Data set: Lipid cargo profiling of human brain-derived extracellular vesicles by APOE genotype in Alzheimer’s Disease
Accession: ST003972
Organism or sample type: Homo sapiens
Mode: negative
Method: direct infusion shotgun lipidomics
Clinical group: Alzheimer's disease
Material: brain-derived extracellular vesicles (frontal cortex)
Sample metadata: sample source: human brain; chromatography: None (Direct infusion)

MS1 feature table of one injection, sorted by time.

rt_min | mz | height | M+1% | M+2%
2.74 | 642.946 | 3.3e4 | - | -
2.74 | 860.675 | 2.2e4 | - | -
2.75 | 696.374 | 4.0e4 | - | -
2.76 | 855.506 | 3.6e4 | - | -
2.76 | 826.583 | 3.4e4 | - | -
2.76 | 774.965 | 3.4e4 | - | -
2.76 | 909.874 | 3.1e4 | - | -
2.76 | 601.461 | 2.7e4 | - | -
2.76 | 776.556 | 7.0e4 | 69 | -
2.76 | 741.472 | 5.7e4 | - | -
2.76 | 830.554 | 5.4e4 | - | -
2.76 | 749.533 | 4.7e4 | - | -
2.76 | 599.528 | 4.7e4 | - | -
2.76 | 728.496 | 4.5e4 | - | -
2.76 | 986.937 | 4.5e4 | - | -
2.76 | 971.944 | 4.3e4 | - | -
2.76 | 854.521 | 4.3e4 | - | -
2.76 | 614.529 | 4.2e4 | - | -
2.76 | 711.626 | 4.1e4 | - | -
2.76 | 837.584 | 3.5e4 | - | -
2.76 | 636.388 | 3.5e4 | - | -
2.76 | 681.524 | 3.4e4 | - | -
2.76 | 866.659 | 2.9e4 | - | -
2.77 | 833.520 | 5.2e4 | - | -
2.77 | 876.938 | 5.1e4 | - | -
2.77 | 659.947 | 4.5e4 | - | -
2.77 | 794.568 | 4.3e4 | - | -
2.77 | 562.588 | 4.2e4 | - | -
2.77 | 779.521 | 4.2e4 | - | -
2.77 | 828.540 | 4.2e4 | - | -
2.77 | 655.564 | 3.8e4 | - | -
2.77 | 570.466 | 3.8e4 | - | -
2.77 | 614.491 | 3.7e4 | - | -
2.77 | 810.946 | 3.4e4 | - | -
2.77 | 658.239 | 3.3e4 | - | -
2.79 | 652.480 | 2.9e4 | - | -
2.79 | 968.832 | 2.7e4 | - | -
2.79 | 763.527 | 2.5e4 | - | -
2.80 | 739.511 | 5.0e4 | - | -
2.80 | 776.884 | 2.4e4 | - | -
2.82 | 826.881 | 3.1e4 | - | -
2.84 | 823.566 | 3.5e4 | - | -
2.84 | 819.616 | 2.5e4 | - | -
2.84 | 827.945 | 2.1e4 | - | -
2.85 | 927.939 | 2.4e4 | - | -
2.86 | 828.540 | 4.6e4 | - | -
2.86 | 739.005 | 3.9e4 | - | -
2.86 | 819.519 | 3.7e4 | - | -
2.87 | 910.555 | 7.7e4 | - | -
2.87 | 694.476 | 7.1e4 | - | -
2.87 | 833.555 | 7.0e4 | - | -
2.87 | 810.565 | 6.7e4 | - | -
2.87 | 822.529 | 6.6e4 | 84 | -
2.87 | 727.529 | 6.4e4 | - | -
2.87 | 728.526 | 6.1e4 | - | -
2.87 | 850.524 | 6.1e4 | - | -
2.87 | 620.357 | 6.0e4 | - | -
2.87 | 664.348 | 6.0e4 | - | -
2.87 | 890.603 | 5.6e4 | - | -
2.87 | 678.363 | 5.6e4 | - | -
2.87 | 661.547 | 5.6e4 | - | -
2.87 | 654.363 | 5.3e4 | - | -
2.87 | 647.467 | 5.2e4 | - | -
2.87 | 581.329 | 5.2e4 | - | -
2.87 | 830.520 | 5.1e4 | - | -
2.87 | 614.529 | 5.1e4 | - | -
2.87 | 736.405 | 4.9e4 | - | -
2.87 | 777.565 | 4.8e4 | - | -
2.87 | 632.492 | 4.8e4 | - | -
2.87 | 781.573 | 4.8e4 | - | -
2.87 | 678.400 | 4.8e4 | - | -
2.87 | 652.383 | 4.5e4 | - | -
2.87 | 916.521 | 4.5e4 | - | -
2.87 | 634.373 | 4.3e4 | - | -
2.87 | 729.545 | 4.3e4 | - | -
2.87 | 779.520 | 4.3e4 | - | -
2.87 | 618.342 | 4.2e4 | - | -
2.87 | 876.652 | 4.1e4 | - | -
2.87 | 872.530 | 4.0e4 | - | -
2.87 | 681.524 | 4.0e4 | - | -
2.87 | 576.955 | 4.0e4 | - | -
2.87 | 876.878 | 3.9e4 | - | -
2.87 | 587.319 | 3.8e4 | - | -
2.87 | 914.585 | 3.7e4 | - | -
2.88 | 644.559 | 2.7e4 | - | -
2.90 | 762.508 | 4.3e4 | - | -
2.90 | 862.609 | 5.5e4 | - | -
2.90 | 557.321 | 3.2e4 | - | -
2.91 | 722.515 | 3.9e4 | - | -
2.91 | 821.536 | 3.7e4 | - | -
2.91 | 720.941 | 3.6e4 | - | -
2.91 | 570.466 | 2.4e4 | - | -
2.91 | 765.529 | 2.3e4 | - | -
2.92 | 676.384 | 2.3e4 | - | -
2.93 | 794.568 | 2.9e4 | - | -
2.93 | 594.963 | 2.4e4 | - | -
2.94 | 771.957 | 2.0e4 | - | -
2.96 | 599.529 | 2.9e4 | - | -
2.96 | 745.523 | 2.9e4 | - | -
2.96 | 774.966 | 2.6e4 | - | -
2.96 | 850.523 | 2.6e4 | - | -
2.96 | 702.966 | 2.5e4 | - | -
2.97 | 754.576 | 2.8e4 | - | -
2.97 | 798.531 | 2.7e4 | - | -
2.97 | 754.942 | 5.5e4 | - | -
2.97 | 959.869 | 4.1e4 | - | -
2.97 | 698.604 | 3.5e4 | - | -
2.97 | 658.239 | 3.5e4 | - | -
2.97 | 851.640 | 3.1e4 | - | -
2.97 | 823.565 | 2.7e4 | - | -
2.97 | 804.517 | 2.7e4 | - | -
2.97 | 618.342 | 2.1e4 | - | -
2.98 | 827.945 | 2.5e4 | - | -
2.98 | 861.946 | 2.2e4 | - | -
3.03 | 692.379 | 2.5e4 | - | -
3.03 | 558.594 | 2.3e4 | - | -
3.04 | 810.946 | 3.5e4 | - | -
3.04 | 812.582 | 2.8e4 | - | -
3.04 | 570.466 | 2.5e4 | - | -
3.04 | 576.331 | 2.2e4 | - | -
3.04 | 702.966 | 2.1e4 | - | -
3.07 | 786.567 | 7.4e4 | - | -
3.07 | 803.528 | 6.8e4 | - | -
3.07 | 703.521 | 5.9e4 | - | -
3.07 | 794.951 | 4.5e4 | - | -
3.07 | 580.964 | 4.0e4 | - | -
3.07 | 837.584 | 3.9e4 | - | -
3.07 | 826.560 | 3.9e4 | - | -
3.07 | 914.505 | 3.8e4 | - | -
3.07 | 710.952 | 3.8e4 | - | -
3.07 | 648.353 | 3.5e4 | - | -
3.07 | 867.596 | 3.4e4 | - | -
3.07 | 856.499 | 3.3e4 | - | -
3.07 | 819.616 | 2.9e4 | - | -
3.08 | 959.870 | 4.4e4 | - | -
3.08 | 696.374 | 3.7e4 | - | -
3.08 | 723.498 | 3.4e4 | - | -
3.08 | 724.487 | 2.7e4 | - | -
3.10 | 909.874 | 4.6e4 | - | -
3.10 | 794.568 | 4.3e4 | - | -
3.10 | 606.378 | 4.1e4 | - | -
3.10 | 601.323 | 2.5e4 | - | -
3.10 | 975.836 | 2.5e4 | - | -
3.11 | 767.543 | 8.2e4 | - | -
3.11 | 556.305 | 8.1e4 | - | -
3.11 | 692.944 | 7.7e4 | - | -
3.11 | 919.839 | 7.7e4 | - | -
3.11 | 659.948 | 7.5e4 | - | -
3.11 | 844.608 | 7.4e4 | - | -
3.11 | 807.552 | 7.3e4 | - | -
3.11 | 559.953 | 7.3e4 | - | -
3.11 | 836.849 | 7.2e4 | - | -
3.11 | 915.644 | 7.2e4 | - | -
3.11 | 973.785 | 7.1e4 | - | -
3.11 | 943.805 | 7.0e4 | - | -
3.11 | 844.535 | 6.8e4 | - | -
3.11 | 842.628 | 6.8e4 | - | -
3.11 | 843.596 | 6.8e4 | - | -
3.11 | 930.636 | 6.8e4 | - | -
3.11 | 850.637 | 6.7e4 | - | -
3.11 | 764.523 | 6.6e4 | - | -
3.11 | 901.546 | 6.5e4 | - | -
3.11 | 760.551 | 6.4e4 | - | -
3.11 | 776.555 | 6.3e4 | - | -
3.11 | 592.362 | 6.3e4 | - | -
3.11 | 922.658 | 6.2e4 | - | -
3.11 | 654.363 | 6.1e4 | - | -
3.11 | 882.515 | 6.1e4 | - | -
3.11 | 820.934 | 6.1e4 | - | -
3.11 | 800.509 | 6.0e4 | - | -
3.11 | 609.950 | 5.8e4 | - | -
3.11 | 626.952 | 5.7e4 | - | -
3.11 | 850.524 | 5.7e4 | - | -
3.11 | 765.552 | 5.7e4 | - | -
3.11 | 754.943 | 5.6e4 | - | -
3.11 | 737.493 | 5.6e4 | - | -
3.11 | 769.571 | 5.6e4 | - | -
3.11 | 739.510 | 5.5e4 | - | -
3.11 | 647.466 | 5.5e4 | - | -
3.11 | 927.938 | 5.4e4 | - | -
3.11 | 920.925 | 5.4e4 | - | -
3.11 | 676.950 | 5.2e4 | - | -
3.11 | 976.931 | 5.2e4 | - | -
3.11 | 727.529 | 5.2e4 | - | -
3.11 | 562.588 | 5.1e4 | - | -
3.11 | 832.645 | 5.1e4 | - | -
3.11 | 756.519 | 5.0e4 | - | -
3.11 | 821.536 | 5.0e4 | - | -
3.11 | 918.949 | 4.9e4 | - | -
3.11 | 655.564 | 4.9e4 | - | -
3.11 | 827.521 | 4.8e4 | - | -
3.11 | 815.528 | 4.6e4 | - | -
3.11 | 828.540 | 4.6e4 | - | -
3.11 | 699.479 | 4.5e4 | 101 | -
3.11 | 773.554 | 4.4e4 | - | -
3.11 | 856.536 | 4.4e4 | - | -
3.11 | 820.951 | 4.3e4 | - | -
3.11 | 876.652 | 4.3e4 | - | -
3.11 | 917.541 | 4.3e4 | - | -
3.11 | 558.314 | 4.2e4 | - | -
3.11 | 728.525 | 4.1e4 | - | -
3.11 | 753.506 | 4.1e4 | - | -
3.11 | 850.556 | 4.1e4 | - | -
3.11 | 866.520 | 4.0e4 | - | -
3.11 | 576.955 | 4.0e4 | - | -
3.11 | 557.321 | 4.0e4 | - | -
3.11 | 711.627 | 4.0e4 | - | -
3.11 | 736.406 | 4.0e4 | - | -
3.11 | 854.521 | 3.9e4 | - | -
3.11 | 661.547 | 3.9e4 | - | -
3.11 | 580.362 | 3.8e4 | - | -
3.11 | 763.527 | 3.7e4 | - | -
3.11 | 865.573 | 3.6e4 | - | -
3.11 | 779.520 | 3.6e4 | - | -
3.11 | 900.526 | 3.6e4 | - | -
3.11 | 827.494 | 3.6e4 | - | -
3.12 | 627.476 | 4.3e4 | - | -
3.12 | 560.591 | 3.9e4 | - | -
3.12 | 729.545 | 3.1e4 | - | -
3.12 | 676.383 | 2.4e4 | - | -
3.13 | 738.504 | 5.9e4 | - | -
3.13 | 796.515 | 5.4e4 | - | -
3.13 | 781.537 | 4.7e4 | - | -
3.13 | 876.878 | 3.9e4 | - | -
3.13 | 670.960 | 3.5e4 | - | -
3.13 | 878.668 | 3.4e4 | - | -
3.13 | 839.642 | 2.8e4 | - | -
3.14 | 601.461 | 2.8e4 | - | -
3.17 | 720.940 | 3.9e4 | - | -
3.17 | 746.513 | 3.3e4 | - | -
3.17 | 690.946 | 2.5e4 | - | -
3.18 | 654.363 | 3.0e4 | - | -
3.18 | 558.594 | 2.7e4 | - | -
3.18 | 854.522 | 2.0e4 | - | -
3.19 | 699.981 | 3.0e4 | - | -
3.19 | 678.399 | 2.9e4 | - | -
3.20 | 809.532 | 3.0e4 | - | -
3.21 | 608.357 | 2.0e4 | - | -
3.25 | 914.586 | 3.7e4 | - | -
3.25 | 890.603 | 3.7e4 | - | -
3.25 | 854.935 | 3.5e4 | - | -
3.25 | 745.522 | 3.4e4 | - | -
3.25 | 890.686 | 3.4e4 | - | -
3.25 | 827.494 | 3.4e4 | - | -
3.25 | 754.576 | 3.3e4 | - | -
3.25 | 823.531 | 3.3e4 | - | -
3.25 | 782.548 | 3.3e4 | - | -
3.25 | 652.384 | 3.2e4 | - | -
3.25 | 815.527 | 3.1e4 | - | -
3.25 | 870.549 | 2.9e4 | - | -
3.25 | 860.674 | 2.9e4 | - | -
3.25 | 975.836 | 2.8e4 | - | -
3.25 | 764.538 | 2.7e4 | - | -
3.25 | 737.510 | 2.6e4 | - | -
3.25 | 765.527 | 2.5e4 | - | -
3.26 | 643.555 | 6.9e4 | - | -
3.26 | 909.874 | 3.0e4 | - | -
3.26 | 870.515 | 2.9e4 | - | -
3.26 | 599.528 | 2.9e4 | - | -
3.26 | 812.582 | 2.8e4 | - | -
3.27 | 854.501 | 6.0e4 | 48 | -
3.27 | 820.934 | 5.2e4 | - | -
3.27 | 762.507 | 4.7e4 | - | -
3.27 | 851.640 | 4.5e4 | - | -
3.27 | 655.563 | 4.1e4 | - | -
3.27 | 661.547 | 3.7e4 | - | -
3.27 | 714.302 | 3.4e4 | - | -
3.27 | 968.831 | 3.4e4 | - | -
3.27 | 756.519 | 3.4e4 | - | -
3.27 | 677.492 | 3.4e4 | - | -
3.27 | 698.604 | 3.2e4 | - | -
3.27 | 687.608 | 2.9e4 | - | -
3.27 | 729.490 | 2.9e4 | - | -
3.28 | 614.492 | 3.3e4 | - | -
3.29 | 850.524 | 2.3e4 | - | -
3.31 | 794.951 | 2.8e4 | - | -
3.31 | 562.588 | 2.6e4 | - | -
3.31 | 865.573 | 3.4e4 | - | -
3.31 | 828.578 | 3.3e4 | - | -
3.31 | 729.545 | 3.0e4 | - | -
3.31 | 676.949 | 2.7e4 | - | -
3.31 | 618.341 | 2.5e4 | - | -
3.31 | 560.591 | 2.5e4 | - | -
3.31 | 727.529 | 2.4e4 | - | -
3.32 | 664.348 | 3.1e4 | - | -
3.32 | 601.323 | 2.9e4 | - | -
3.32 | 805.544 | 2.9e4 | - | -
3.32 | 676.384 | 2.6e4 | - | -
3.32 | 557.321 | 2.5e4 | - | -
3.32 | 652.480 | 2.4e4 | - | -
3.33 | 592.950 | 4.0e4 | - | -
3.35 | 737.493 | 4.3e4 | - | -
3.35 | 890.603 | 3.5e4 | - | -
3.35 | 976.871 | 2.8e4 | - | -
3.36 | 782.548 | 2.9e4 | - | -
3.36 | 620.357 | 2.8e4 | - | -
3.37 | 804.516 | 3.6e4 | - | -
3.38 | 801.549 | 8.3e4 | - | -
3.38 | 888.568 | 8.2e4 | - | -
3.38 | 818.532 | 7.6e4 | 51 | -
3.38 | 826.490 | 7.4e4 | - | -
3.38 | 799.565 | 6.5e4 | - | -
3.38 | 764.523 | 5.4e4 | - | -
3.38 | 660.554 | 5.0e4 | - | -
3.38 | 866.659 | 4.8e4 | - | -
3.38 | 773.554 | 4.3e4 | - | -
3.38 | 854.522 | 4.3e4 | - | -
3.38 | 746.512 | 4.3e4 | - | -
3.38 | 728.526 | 4.2e4 | - | -
3.38 | 931.638 | 4.0e4 | - | -
3.38 | 660.524 | 3.8e4 | - | -
3.38 | 850.524 | 3.7e4 | - | -
3.38 | 756.556 | 3.6e4 | - | -
3.38 | 837.584 | 3.5e4 | - | -
3.38 | 782.568 | 3.3e4 | - | -
3.38 | 659.948 | 3.3e4 | - | -
3.38 | 558.315 | 3.2e4 | - | -
3.38 | 845.631 | 3.0e4 | - | -
3.38 | 863.613 | 2.9e4 | - | -
3.38 | 826.583 | 2.6e4 | - | -
3.38 | 880.499 | 5.3e4 | - | -
3.38 | 738.506 | 4.5e4 | - | -
3.38 | 715.004 | 4.0e4 | - | -
3.38 | 810.946 | 3.8e4 | - | -
3.38 | 735.522 | 3.5e4 | - | -
3.38 | 876.652 | 3.5e4 | - | -
3.38 | 755.543 | 3.5e4 | - | -
3.38 | 658.239 | 3.4e4 | - | -
3.38 | 557.321 | 3.3e4 | - | -
3.38 | 867.596 | 3.2e4 | - | -
3.38 | 623.529 | 2.7e4 | - | -
3.40 | 723.497 | 4.1e4 | - | -
3.40 | 833.519 | 4.0e4 | - | -
3.40 | 642.946 | 3.3e4 | - | -
3.40 | 819.616 | 3.2e4 | - | -
3.40 | 828.539 | 3.1e4 | - | -
3.40 | 647.466 | 3.1e4 | - | -
3.40 | 678.363 | 3.0e4 | - | -
3.40 | 587.319 | 2.5e4 | - | -
3.41 | 781.573 | 4.3e4 | - | -
3.41 | 763.526 | 3.9e4 | - | -
3.41 | 788.976 | 2.8e4 | - | -
3.42 | 651.477 | 7.0e4 | - | -
3.42 | 778.517 | 6.6e4 | - | -
3.42 | 603.477 | 4.9e4 | - | -
3.42 | 851.639 | 4.3e4 | - | -
3.42 | 837.948 | 4.1e4 | - | -
3.42 | 729.545 | 3.6e4 | - | -
3.42 | 826.560 | 3.5e4 | - | -
3.42 | 654.363 | 3.5e4 | - | -
3.42 | 774.965 | 2.4e4 | - | -
3.42 | 622.337 | 2.2e4 | - | -
3.43 | 856.536 | 5.2e4 | - | -
3.43 | 692.944 | 4.3e4 | - | -
3.43 | 920.946 | 4.2e4 | - | -
3.43 | 565.439 | 3.8e4 | - | -
3.43 | 626.953 | 3.7e4 | - | -
3.43 | 780.517 | 3.6e4 | - | -
3.43 | 827.944 | 3.1e4 | - | -
3.44 | 821.535 | 3.4e4 | - | -
3.45 | 859.877 | 4.8e4 | - | -
3.45 | 826.881 | 3.5e4 | - | -
3.45 | 809.880 | 3.1e4 | - | -
3.45 | 942.869 | 2.7e4 | - | -
3.47 | 670.960 | 2.8e4 | - | -
3.47 | 699.479 | 2.6e4 | - | -
3.49 | 765.528 | 2.9e4 | - | -
3.49 | 805.544 | 2.8e4 | - | -
3.49 | 648.353 | 2.6e4 | - | -
3.49 | 676.950 | 2.6e4 | - | -
3.50 | 788.977 | 2.5e4 | - | -
3.51 | 644.559 | 3.1e4 | - | -
3.52 | 845.631 | 3.0e4 | - | -
3.52 | 798.563 | 8.0e4 | - | -
3.52 | 888.566 | 7.8e4 | - | -
3.52 | 762.507 | 4.4e4 | - | -
3.52 | 823.566 | 4.2e4 | - | -
3.52 | 855.506 | 3.7e4 | - | -
3.52 | 702.546 | 3.7e4 | - | -
3.52 | 827.521 | 3.7e4 | - | -
3.52 | 606.378 | 2.9e4 | - | -
3.53 | 660.554 | 4.7e4 | - | -
3.53 | 859.877 | 3.9e4 | - | -
3.53 | 632.492 | 3.7e4 | - | -
3.55 | 681.524 | 3.5e4 | - | -
3.55 | 720.940 | 3.4e4 | - | -
3.55 | 599.528 | 3.0e4 | - | -
3.57 | 827.945 | 2.0e4 | - | -
3.59 | 905.658 | 8.0e4 | - | -
3.59 | 984.827 | 7.4e4 | - | -
3.59 | 854.501 | 5.8e4 | - | -
3.59 | 976.871 | 4.6e4 | - | -
3.59 | 876.878 | 4.6e4 | - | -
3.59 | 851.640 | 4.2e4 | - | -
3.59 | 976.932 | 4.2e4 | - | -
3.59 | 827.494 | 4.1e4 | - | -
3.59 | 709.442 | 3.5e4 | - | -
3.59 | 818.629 | 3.4e4 | 79 | -
3.59 | 622.337 | 3.1e4 | - | -
3.59 | 623.529 | 2.9e4 | - | -
